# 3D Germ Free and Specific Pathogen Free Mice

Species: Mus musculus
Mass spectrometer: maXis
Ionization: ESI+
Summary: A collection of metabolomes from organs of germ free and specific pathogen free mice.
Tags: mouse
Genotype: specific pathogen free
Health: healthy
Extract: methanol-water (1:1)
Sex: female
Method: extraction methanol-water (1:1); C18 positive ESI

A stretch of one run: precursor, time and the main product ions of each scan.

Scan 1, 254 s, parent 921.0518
above 50% of base peak: 140.0667, 185.0384, 190.0966, 301.1188, 319.1456, 417.2082, 449.2448, 489.2481, 526.7698, 557.2839, 590.9985, 647.8896, 676.2293, 690.5927, 691.7947, 714.0082, 715.2473, 717.7739, 735.2515, 737.1014, 739.0726, 740.6785, 786.2679, 804.7867, 830.3979, 902.0105, 903.9340, 917.3771

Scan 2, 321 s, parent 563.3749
above 50% of base peak: 563.3790 | 10-50%: 84.0769, 95.0471, 118.9138, 123.1166, 175.1819, 199.0273, 204.1357, 245.0714, 258.9072, 270.9688, 293.2001, 313.9681, 319.9668, 356.9407, 398.1062, 407.4775, 422.9011, 434.6568, 437.0722, 460.8767, 464.0315, 471.2491 | below 10%: 148.0904, 199.0975, 343.1911, 396.4421, 412.0083

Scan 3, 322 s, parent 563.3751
above 50% of base peak: 563.3750 | 10-50%: 115.9625, 120.1068, 184.9276, 195.1371, 207.0915, 214.9019, 220.1055, 263.1045, 273.9480, 299.1250, 309.1295, 312.1355, 313.0775, 324.9247, 330.8929, 337.2110, 341.8041, 342.8597, 344.4073, 405.1413, 412.1091, 524.3320, 550.2487 | below 10%: 271.1127, 351.4076, 374.3601, 380.8728

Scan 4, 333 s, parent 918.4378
above 50% of base peak: 77.1080, 182.9490, 194.0752, 201.0687, 281.1479, 322.9680, 329.1526, 335.0429, 354.0961, 357.1738, 365.2625, 391.1093, 444.9960, 483.9256, 485.7464, 490.8066, 515.0609, 588.8365, 592.2373, 593.9608, 604.8036, 627.1073, 642.3419, 676.9854, 692.0051, 716.3538, 772.3129, 787.5182

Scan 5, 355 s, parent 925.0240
above 50% of base peak: 922.0120 | 10-50%: 311.2555, 472.2777, 657.5002, 797.0426, 923.0117 | below 10%: 102.9756, 251.1148, 284.1718, 288.1375, 301.0335, 330.1638, 357.1406, 359.2135, 393.2632, 409.2500, 462.8087, 504.2107, 521.2790, 551.8460, 693.9789, 704.3072, 772.8832, 813.0210, 831.0021, 880.9199, 906.9335, 918.7111

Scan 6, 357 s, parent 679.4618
above 50% of base peak: 679.4618 | 10-50%: 161.0278, 244.0055, 291.1584 | below 10%: 86.0959, 138.1305, 198.0333, 209.1165, 231.2288, 254.0306, 284.1090, 303.1374, 348.9977, 377.3167, 389.1660, 398.9958, 450.9666, 514.0647, 524.2465, 534.9879, 551.7943, 565.3481, 567.0036, 569.8852, 573.9641, 577.7994, 588.2968, 677.0480

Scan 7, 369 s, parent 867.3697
above 50% of base peak: 453.1666 | 10-50%: 454.1703, 455.1630 | below 10%: 117.0869, 135.0774, 177.1051, 199.8442, 213.0844, 242.1826, 246.9733, 270.9196, 299.3485, 318.1771, 395.1725, 395.4017, 406.8276, 418.9246, 426.3705, 438.1907, 453.2722, 457.1415, 461.1540, 473.2836, 495.3305, 508.1003, 625.0574, 755.3689, 782.9775

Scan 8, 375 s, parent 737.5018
above 50% of base peak: 737.4977 | 10-50%: 175.1294, 185.0738, 199.1789, 204.0818, 212.0296, 323.1608, 384.8795, 388.1544, 437.1960, 437.2386, 438.1975, 453.1681, 498.1664, 521.1237, 600.8452, 641.1884, 646.3784, 707.5699 | below 10%: 104.1041, 196.8739, 291.2123, 438.2368, 497.7361, 540.8887, 593.2147, 599.1021, 647.0760

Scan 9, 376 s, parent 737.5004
above 50% of base peak: 737.5015 | 10-50%: 115.0760, 131.0009, 313.2784, 357.1964, 370.1837, 381.1565, 417.2221, 437.1917, 451.2134, 610.3602 | below 10%: 104.1021, 163.1282, 169.1286, 184.0748, 222.8719, 327.2944, 337.2369, 367.2141, 406.9965, 407.2411, 438.2010, 460.2372, 489.8779, 613.9949, 645.9340, 679.2424, 685.4215

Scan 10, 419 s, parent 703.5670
above 50% of base peak: 184.0716 | 10-50%: 185.0769, 199.0609, 228.9819, 319.2311, 323.2393, 345.2010, 347.2131, 357.1397, 366.2126, 369.2125, 372.1634, 386.9724, 404.1337, 407.1858, 408.1879, 409.2289, 418.1601, 425.2303, 430.1882, 451.2065, 523.2766, 531.2737, 535.1892, 568.2339, 574.2059, 670.1746, 700.3228

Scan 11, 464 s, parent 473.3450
above 50% of base peak: 473.3441 | 10-50%: 87.0558, 142.9423, 164.9281, 178.0165, 194.8791, 197.1278, 199.0078, 242.9940, 281.9951, 299.0050, 323.2181, 327.1936, 343.1950, 355.2116, 357.1588, 372.1752, 376.2127, 388.0175, 411.3229 | below 10%: 165.0533, 321.2412, 322.2325, 363.6837, 373.1076, 387.2035, 413.2766, 428.3147

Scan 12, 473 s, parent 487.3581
above 50% of base peak: 487.3573 | 10-50%: 181.9018, 202.1667 | below 10%: 109.0994, 182.8898, 183.0619, 185.1009, 188.9530, 199.0920, 210.8099, 238.8441, 249.0404, 265.1045, 285.2390, 298.9947, 315.1953, 328.0751, 330.2101, 337.1347, 341.2313, 351.2440, 354.7734, 385.1643, 427.2128, 430.2545, 453.1512, 467.3134, 483.8730

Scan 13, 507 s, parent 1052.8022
above 50% of base peak: 537.3925 | 10-50%: 537.4666, 538.3986, 538.4448, 539.4009 | below 10%: 132.0589, 219.0073, 267.0178, 277.8878, 322.9718, 328.3023, 357.2981, 358.0538, 428.9653, 432.8773, 464.1008, 470.1242, 537.1694, 543.2079, 584.6478, 589.0685, 667.4666, 691.1796, 722.7905, 725.5621, 726.5690, 852.4728, 1006.3428

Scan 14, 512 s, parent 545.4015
above 50% of base peak: 545.3986 | 10-50%: 137.0439, 166.0688, 193.9729, 212.0559, 359.2249, 455.3080, 516.3296 | below 10%: 191.0328, 241.2095, 243.1554, 264.2347, 280.1190, 313.2151, 319.2231, 345.2310, 349.2093, 352.0382, 353.2738, 369.2933, 376.9652, 383.2592, 388.1979, 411.2910, 484.3894, 527.1770, 527.3276, 542.7261

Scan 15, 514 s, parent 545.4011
above 50% of base peak: 545.4005 | 10-50%: 110.0630, 176.0646, 177.1715, 233.1460, 251.0956, 393.2154, 407.2372, 429.3522, 487.0925, 493.2319, 500.5654, 519.4327, 543.2726 | below 10%: 81.9039, 134.0146, 185.1334, 209.0818, 213.0441, 231.1531, 243.9185, 300.7780, 350.2427, 366.1446, 429.2863, 512.3351, 542.3741, 542.5083

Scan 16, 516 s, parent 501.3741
above 50% of base peak: 501.3769 | 10-50%: 95.0841, 124.0760, 176.0727, 272.0633, 279.0622, 409.3222, 457.2779 | below 10%: 82.9453, 129.0517, 157.0968, 184.8848, 256.2596, 275.0915, 278.9825, 283.2576, 293.0338, 301.1472, 344.2200, 365.3503, 377.0966, 379.2731, 385.1960, 402.2027, 425.0426, 447.2847, 453.4523, 469.3014

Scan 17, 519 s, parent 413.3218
above 50% of base peak: 413.3233 | 10-50%: 131.0896, 140.0692, 173.0991, 252.2022, 257.1414, 257.1765, 299.2765, 320.1944, 328.8892, 349.3092, 360.3401, 371.1594 | below 10%: 79.0613, 161.0957, 223.0291, 243.0652, 266.1378, 268.7320, 301.1467, 327.2402, 331.1173, 352.1833, 369.1477, 371.2360

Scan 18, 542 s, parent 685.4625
above 50% of base peak: 685.4611 | 10-50%: 183.8723, 184.0709, 221.1716, 246.2398, 266.1703, 281.1511, 288.8243, 296.1143, 307.2104, 315.2093, 317.2035, 319.0395, 319.7856, 357.1569, 375.2917, 377.2621, 387.1838, 391.2467, 406.9281, 411.1576, 419.3767, 421.0637, 469.2964, 529.1181, 532.1403, 683.3178, 683.4451

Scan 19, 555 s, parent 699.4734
above 50% of base peak: 184.0739 | 10-50%: 132.0977, 167.0951, 175.0323, 233.1723, 265.2537, 339.2948, 341.1362, 364.2661, 414.4943, 495.0218, 527.0723, 625.4413, 657.4437 | below 10%: 115.0739, 157.1060, 185.0848, 227.1780, 270.2825, 311.2342, 315.6616, 333.2699, 337.1825, 360.2727, 361.2997, 381.2966, 564.5402, 697.5049

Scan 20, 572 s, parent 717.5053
above 50% of base peak: 184.0715 | 10-50%: 107.9729, 175.1321, 215.1485, 233.1767, 258.1660, 273.1857, 370.3178, 577.5118 | below 10%: 87.0429, 99.0775, 126.0054, 186.1255, 198.1144, 204.9861, 207.1004, 234.1792, 257.8946, 282.2925, 285.8170, 289.1741, 306.2800, 359.2471, 389.2453, 407.1652, 430.2879, 456.1823, 628.1486

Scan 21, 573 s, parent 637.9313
above 50% of base peak: 87.0432 | 10-50%: 99.0776, 131.0648, 133.0843, 145.0464, 158.1375, 187.1079, 189.1172, 200.1243, 203.1275, 204.1343, 255.2360, 258.1534, 261.1685, 284.8283, 297.1041, 313.0114, 316.7221, 319.2140, 385.1765, 395.2761, 404.3224, 469.2110, 478.7711, 533.3524, 573.3548, 617.9092, 635.2134

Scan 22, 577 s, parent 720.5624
above 50% of base peak: 184.0729 | 10-50%: 77.0522, 107.9914, 124.9987, 185.0753, 185.8968, 349.1756, 358.2716, 361.2672, 461.3337, 718.5084 | below 10%: 86.0958, 131.0317, 201.1617, 203.1259, 233.1715, 305.1478, 308.2950, 345.7924, 359.2526, 381.7582, 414.1943, 439.2195, 464.3037, 527.4003, 563.3405, 581.5031, 640.4236

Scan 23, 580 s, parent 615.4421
above 50% of base peak: 615.4472 | 10-50%: 100.0832, 142.0951, 154.0692, 177.1397, 179.1029, 184.9764, 217.9199, 223.1182, 237.9908, 246.1213, 282.2788, 284.8127, 299.1631, 319.2313, 335.1374, 344.7692, 370.3098, 399.2495, 404.4537, 421.2514, 422.9217, 430.2009, 566.0093, 597.3469, 611.8828, 612.4883, 613.3314

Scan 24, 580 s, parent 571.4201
above 50% of base peak: 571.4168 | 10-50%: 74.8950, 90.9754, 123.1189, 144.9863, 282.0484, 320.2941, 361.9911, 371.2361, 420.1872, 462.7480 | below 10%: 136.0727, 147.1220, 169.0510, 185.1279, 206.1459, 284.2964, 287.7187, 308.1554, 311.2864, 330.3474, 342.3411, 373.1536, 390.2487, 448.4410, 495.5521, 534.0543, 568.0922

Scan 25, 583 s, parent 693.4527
above 50% of base peak: 693.4550 | 10-50%: 123.0419, 184.0784, 211.0934, 293.0305, 320.2519, 339.2151, 437.2134, 505.3517, 551.5046, 691.4442, 691.5201, 691.5733 | below 10%: 211.1278, 213.1574, 227.1223, 261.2254, 278.8497, 307.6710, 327.8164, 365.3047, 391.3141, 395.2010, 483.3602, 492.3497, 533.3295, 608.4077, 674.5419

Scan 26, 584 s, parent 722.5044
above 50% of base peak: 184.0730, 685.4399 | 10-50%: 91.0589, 107.0887, 115.0782, 169.9907, 176.8120, 183.9831, 185.0822, 239.1241, 312.0871, 322.2436, 329.2540, 360.2712, 362.2723, 364.2569, 365.1452, 496.2721, 551.3355, 561.9409, 575.3080, 663.4546, 679.5902, 685.5263, 686.4355, 687.3596, 719.5541, 722.5128

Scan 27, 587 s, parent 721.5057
above 50% of base peak: 184.0726 | 10-50%: 185.0742, 364.2533, 663.4509, 664.4647, 685.4365, 719.4821 | below 10%: 132.1035, 184.8958, 186.0742, 210.0808, 229.1375, 250.1802, 251.1527, 264.1898, 307.2808, 325.0869, 361.2772, 401.2428, 511.3735, 551.3251, 552.3323, 552.3945, 579.4688, 581.5187, 608.3997, 625.3872, 691.4573

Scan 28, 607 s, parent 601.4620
above 50% of base peak: 601.4634 | 10-50%: 73.0332, 96.9206, 122.9381, 125.0920, 178.1120, 199.9736, 208.0998, 346.7911, 375.0144, 463.8347, 586.4749 | below 10%: 139.0617, 159.0410, 184.8926, 243.2109, 249.0803, 254.7912, 267.1181, 295.1504, 302.8014, 346.9651, 371.2016, 426.3913, 433.1290, 443.2237, 525.1974, 593.5971

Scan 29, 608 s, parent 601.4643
above 50% of base peak: 601.4599 | below 10%: 191.1892, 196.8627, 205.1082, 261.1736, 266.1768, 270.9525, 284.8362, 289.0994, 290.1853, 331.1933, 333.0118, 349.9411, 361.2123, 373.1689, 384.2907, 391.2899, 412.2304, 461.9614, 462.3888, 464.3571, 505.1653, 509.4277, 529.2095, 555.5261, 557.5332, 599.2647, 599.5059

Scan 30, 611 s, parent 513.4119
above 50% of base peak: 513.4108 | 10-50%: 97.1067, 205.1026, 290.3446, 318.7932, 363.7899, 433.9114, 511.8221 | below 10%: 177.0921, 190.8679, 207.1775, 216.9234, 255.1150, 257.1001, 260.7305, 283.2582, 284.2595, 284.8162, 286.1429, 316.7889, 317.8016, 326.8197, 343.8361, 375.1262, 395.2716, 426.8065, 510.3840, 511.3455

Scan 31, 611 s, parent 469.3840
above 50% of base peak: 469.3831 | 10-50%: 177.0180, 190.9063, 293.0709, 466.5316 | below 10%: 95.0840, 135.1121, 170.1201, 172.1120, 184.9008, 192.0726, 209.1392, 233.1064, 284.8058, 288.1066, 301.7957, 362.0063, 366.2395, 371.1711, 373.1729, 378.8430, 385.2618, 387.3656, 411.2906, 413.2684, 425.3499, 441.0628, 457.1419

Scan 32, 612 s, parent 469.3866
above 50% of base peak: 469.3867 | below 10%: 82.9435, 97.1009, 111.1061, 117.9556, 123.1168, 136.1123, 182.9679, 184.8848, 203.0667, 220.2180, 236.2891, 245.0998, 285.8204, 311.2833, 329.1673, 331.2118, 362.2942, 389.3660, 392.9949, 407.1171, 425.3294, 429.0312, 455.6560, 458.6865, 462.4150, 467.3736, 467.8168

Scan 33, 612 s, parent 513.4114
above 50% of base peak: 513.4124 | below 10%: 149.1376, 167.1054, 181.0852, 181.9476, 186.8822, 226.8874, 230.9386, 231.9608, 249.1810, 257.2757, 291.2228, 307.2247, 318.8009, 319.8089, 331.0707, 363.7964, 371.1523, 379.8113, 380.2376, 415.3850, 443.7266, 469.3573, 481.8248, 493.2984, 506.3910, 511.3550, 511.4087

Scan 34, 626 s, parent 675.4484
above 50% of base peak: 177.1171, 675.4452 | 10-50%: 123.1124, 157.1228, 177.0922, 190.8982, 195.1014, 206.1368, 215.1679, 233.1855, 283.0645, 302.9747, 335.2615, 339.1637, 348.1700, 383.2903, 401.1906, 422.2234, 441.2845, 446.7424, 464.9833, 484.3807, 487.3340, 509.9848, 530.3082, 592.3973, 630.9766, 672.4875

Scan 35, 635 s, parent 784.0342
above 50% of base peak: 87.0431, 184.0739 | 10-50%: 117.0899, 145.0858, 176.1436, 184.1122, 200.1222, 203.1277, 227.1297, 229.1398, 235.1705, 258.1604, 258.2136, 261.1654, 262.1768, 269.1003, 273.1820, 287.1832, 288.1942, 345.2343, 374.2487, 376.8490, 386.7652, 457.2777, 479.8930, 527.1855, 704.4638, 764.8669

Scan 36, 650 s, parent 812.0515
above 50% of base peak: 87.0397, 200.1193, 203.1257, 258.1634, 261.1637, 287.1856, 296.6822, 308.8081, 810.0742 | 10-50%: 117.0881, 131.0327, 145.0838, 184.0852, 201.1192, 273.1064, 279.1745, 295.1502, 316.2016, 316.7073, 319.2037, 345.2343, 362.8651, 372.8079, 408.2683, 441.3506, 452.8336, 504.4059, 812.0414

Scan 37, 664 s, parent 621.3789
above 50% of base peak: 313.1818, 553.3856, 619.3672 | 10-50%: 129.9771, 183.1188, 219.0193, 231.1353, 246.2810, 263.0860, 263.2021, 264.2668, 265.2694, 286.9443, 310.3129, 314.1821, 315.2347, 346.2184, 356.0596, 394.7233, 421.2646, 436.2924, 485.3775, 489.3641, 554.3869, 560.5427, 573.4505, 603.2952, 619.4323

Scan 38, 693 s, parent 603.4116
above 50% of base peak: 603.4104 | 10-50%: 97.0638, 123.9809, 135.0039, 157.0048, 189.1010, 191.0221, 195.0045, 252.8726, 264.9627, 287.2846, 291.2165, 295.2160, 296.0876, 318.9977, 319.2711, 340.9604, 343.2105, 347.3142, 395.6956, 409.0170, 415.2519, 419.7198, 421.2329, 434.1112, 435.0270, 511.2388, 601.4672

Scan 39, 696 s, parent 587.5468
above 50% of base peak: 587.5445 | 10-50%: 87.0465, 97.1126, 115.9669, 148.9336, 158.9608, 166.0943, 179.1083, 205.0001, 214.0142, 216.9175, 217.0903, 226.9518, 256.9025, 286.7518, 305.2485, 316.2089, 336.9923, 391.0738, 393.2349, 423.2284, 521.3506, 565.3948, 584.7433, 585.2529, 585.4694, 585.5175 | below 10%: 325.2153

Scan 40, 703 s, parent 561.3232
above 50% of base peak: 559.3763, 559.5119, 561.3223 | 10-50%: 220.9222, 262.1337, 298.2785, 515.3206, 559.4647 | below 10%: 96.9162, 158.0215, 158.9599, 168.0333, 210.1051, 213.0689, 232.9747, 281.7566, 298.9793, 299.2887, 346.8782, 357.1435, 427.3214, 429.2755, 458.2664, 463.2417, 495.3149, 513.4244, 516.3214, 531.5140

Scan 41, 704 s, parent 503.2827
above 50% of base peak: 503.2843 | 10-50%: 134.0166, 158.0196, 162.0608, 175.0002, 179.0627, 184.8902, 190.9939, 194.0195, 198.2231, 245.0742, 266.9748, 281.0140, 301.1394, 347.7723, 348.9559, 371.1718, 399.2305, 443.3193, 457.2755, 501.3656, 501.4634 | below 10%: 158.9580, 203.0604, 258.2803, 333.1166, 347.1831, 414.3555

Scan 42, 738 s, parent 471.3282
above 50% of base peak: 471.3274 | 10-50%: 110.1173, 137.0602, 140.9578, 177.1638, 208.8952, 247.0582, 280.9183, 318.7880, 343.2102, 345.2350, 371.1945, 387.2392, 401.0872, 419.0517, 469.3287, 469.3846 | below 10%: 129.9838, 176.0680, 189.0161, 198.9997, 270.9693, 275.1014, 287.1765, 296.1181, 344.1905, 345.1981, 427.3038

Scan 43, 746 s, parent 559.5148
above 50% of base peak: 559.5136 | 10-50%: 87.0427, 126.9755, 135.0035, 151.9029, 176.0433, 178.0429, 184.9736, 190.9117, 216.9241, 226.9608, 230.0871, 238.0489, 252.8829, 256.8991, 283.0072, 288.9539, 299.1457, 312.0232, 351.1655, 353.1762, 354.9754, 411.3065, 412.2221, 492.9885, 508.2034, 513.4240, 557.5019

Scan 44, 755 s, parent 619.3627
above 50% of base peak: 619.3677 | 10-50%: 58.0415, 90.9771, 97.1007, 134.0166, 135.0010, 189.1085, 194.0278, 195.0537, 226.9527, 235.1257, 242.2784, 245.1147, 261.1476, 268.2398, 286.0381, 301.0015, 341.1720, 343.2018, 344.1378, 349.0228, 353.0190, 449.3079, 573.5150, 602.5949, 604.4849, 616.5750, 617.3989

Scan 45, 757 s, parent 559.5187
above 50% of base peak: 559.5185 | 10-50%: 124.0853, 158.9609, 216.9201, 226.9477, 227.2027, 227.8774, 230.9878, 254.9796, 263.0866, 288.1551, 288.9520, 357.1566, 379.8591, 412.4019, 445.3543, 454.2669, 528.7594, 556.3162, 557.3680, 557.4456 | below 10%: 203.1269, 216.9653, 218.9227, 224.9551, 427.1859, 556.4756, 557.4945

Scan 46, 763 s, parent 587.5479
above 50% of base peak: 587.5471 | 10-50%: 90.9751, 157.1285, 166.1015, 191.9977, 209.1386, 216.9229, 230.1107, 249.1455, 328.8991, 340.2945 | below 10%: 107.1026, 126.1053, 158.9628, 190.0223, 206.9366, 220.9789, 226.9520, 252.9945, 264.9418, 348.8403, 373.3292, 402.9866, 461.2298, 539.3703, 566.8971, 572.1581, 572.5338

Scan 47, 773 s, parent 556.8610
above 50% of base peak: 87.0443, 107.9855, 203.1264, 216.9196, 216.9707, 220.9653, 225.0321, 226.9521, 232.9158, 261.1711, 277.0604, 299.2051, 327.0829, 352.8076, 352.9024, 354.9091, 355.2013, 369.8825, 378.3102, 472.9911, 487.7825, 499.3841, 499.4330, 511.3378, 531.3167, 533.5320, 550.9082, 554.3429

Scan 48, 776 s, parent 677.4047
above 50% of base peak: 677.4062 | 10-50%: 107.9850, 134.9980, 158.9630, 187.0366, 216.9207, 233.0362, 239.2309, 255.1209, 262.1732, 272.9846, 273.2146, 274.9060, 281.1406, 284.2724, 301.2084, 322.8138, 345.0412, 371.1614, 372.1607, 372.2665, 387.3357, 486.1310, 553.3487, 575.1489, 607.3787, 675.4610, 675.5107

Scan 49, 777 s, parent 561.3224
above 50% of base peak: 559.5175, 561.3231 | 10-50%: 124.0820, 162.9981, 176.0665, 177.0862, 209.1126, 221.0054, 242.8413, 247.0851, 263.0522, 287.0067, 287.0437, 294.2076, 302.8972, 309.1566, 324.8952, 324.9883, 360.8976, 373.1600, 391.6898, 394.9185, 457.2763, 458.2805, 529.4456, 559.3724, 559.4312, 559.6409

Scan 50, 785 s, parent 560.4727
above 50% of base peak: 104.9988, 168.0682, 282.2830, 311.3014, 433.2793, 440.6508, 457.2707, 458.2872, 499.4509, 515.3212, 516.3249, 536.3644, 557.4880 | 10-50%: 123.0421, 138.0607, 245.8820, 267.2749, 307.0859, 331.2269, 341.1662, 392.2393, 426.9716, 495.4518, 503.3278, 517.3384, 517.3746, 521.5065, 557.1501

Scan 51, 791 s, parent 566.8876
above 50% of base peak: 158.9642, 226.9522 | 10-50%: 90.9747, 160.0328, 160.9671, 184.8872, 226.8782, 227.9606, 269.1917, 282.0417, 283.2884, 284.2964, 310.3157, 344.9538, 362.9177, 371.1519, 429.1213, 564.4875 | below 10%: 140.9646, 157.1315, 285.3061, 288.8325, 296.9016, 317.0012, 320.8676, 553.4338, 564.4025, 565.2812
